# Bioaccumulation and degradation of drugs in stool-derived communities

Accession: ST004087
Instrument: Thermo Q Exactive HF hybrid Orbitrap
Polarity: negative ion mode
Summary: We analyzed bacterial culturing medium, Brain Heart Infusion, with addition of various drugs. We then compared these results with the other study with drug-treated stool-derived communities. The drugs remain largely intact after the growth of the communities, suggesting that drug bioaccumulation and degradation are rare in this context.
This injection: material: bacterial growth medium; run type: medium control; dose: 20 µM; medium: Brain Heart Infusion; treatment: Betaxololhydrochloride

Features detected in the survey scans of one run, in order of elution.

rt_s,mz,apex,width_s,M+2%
102,468.076,1.6e5,5,-
102,403.077,1.5e5,3,-
102,496.158,1.5e5,3,-
102,118.040,5.0e5,4,-
102,503.200,2.4e5,6,-
102,504.184,2.0e5,3,-
102,192.023,1.7e5,10,-
103,544.169,1.3e6,3,-
103,518.145,4.6e5,3,-
103,385.089,2.7e5,4,-
103,233.154,2.6e5,11,-
103,288.109,2.3e5,7,-
103,181.036,1.9e5,4,-
103,507.141,1.8e5,4,-
103,517.149,1.7e5,3,-
103,162.982,1.3e5,6,-
103,322.105,7.5e5,4,-
103,386.132,6.3e5,4,-
103,136.028,5.0e5,2,-
103,435.119,3.8e5,3,-
103,451.067,3.4e5,4,-
103,165.019,2.1e5,17,-
103,534.294,2.0e5,8,-
103,572.258,1.9e5,2,-
103,299.016,1.6e5,13,-
103,241.053,1.5e5,3,-
103,117.038,1.5e5,5,-
103,296.125,1.4e5,7,-
104,260.114,6.6e5,5,-
104,354.106,5.9e5,6,-
104,262.039,5.2e5,6,-
104,402.129,3.8e5,2,-
104,273.146,3.3e5,8,-
104,103.003,2.7e5,10,-
104,370.100,2.5e5,3,-
104,235.082,2.3e5,6,-
104,313.650,1.9e5,4,-
104,349.013,1.7e5,15,-
104,363.029,1.6e5,5,-
104,281.088,1.3e6,6,-
104,567.196,7.5e5,3,-
104,263.071,5.9e5,6,-
104,169.098,5.6e5,5,-
104,245.114,4.4e5,3,-
104,471.185,4.3e5,3,-
104,335.111,3.2e5,3,-
104,412.020,3.0e5,6,-
104,349.076,2.8e5,6,-
104,358.199,2.7e5,6,-
104,475.159,2.0e5,4,-
104,100.003,1.9e5,11,-
104,488.179,1.8e5,3,-
104,79.956,1.7e5,3,-
104,249.019,1.6e5,11,-
104,220.065,1.6e5,5,-
104,78.275,1.6e5,4,-
104,310.997,1.5e5,5,-
104,345.038,1.4e5,3,-
104,290.034,1.3e5,14,-
104,383.132,6.2e5,6,-
104,167.082,5.3e5,3,-
104,476.179,5.2e5,3,-
104,141.019,4.2e5,6,-
104,330.089,2.7e5,4,-
104,204.981,2.6e5,4,-
104,292.083,2.2e5,5,-
104,127.050,2.0e5,3,-
104,313.202,1.5e5,5,-
104,214.085,1.3e5,3,-
105,78.025,1.0e6,4,-
105,188.002,1.0e6,6,-
105,191.049,9.7e5,3,-
105,78.023,9.5e5,4,-
105,155.082,8.0e5,3,-
105,366.014,7.8e5,5,-
105,512.157,6.7e5,3,-
105,298.997,5.4e5,4,-
105,399.152,5.4e5,3,-
105,408.117,4.2e5,4,-
105,135.043,3.8e5,4,-
105,317.978,3.8e5,3,-
105,200.069,3.1e5,3,-
105,300.157,2.9e5,4,-
105,421.134,2.5e5,3,-
105,433.134,2.4e5,3,-
105,187.018,2.1e5,5,-
105,299.125,1.9e5,4,-
105,78.274,1.7e5,4,-
105,385.173,1.6e5,3,-
105,313.197,1.6e5,3,-
105,116.544,1.6e5,2,-
105,72.992,1.5e5,13,-
105,80.964,1.5e5,5,-
105,382.162,1.4e5,3,-
105,407.018,1.4e5,6,-
105,405.145,1.3e5,2,-
105,119.542,1.3e5,3,-
105,314.172,1.3e5,3,-
105,541.173,1.2e6,3,-
105,148.043,1.0e6,4,-
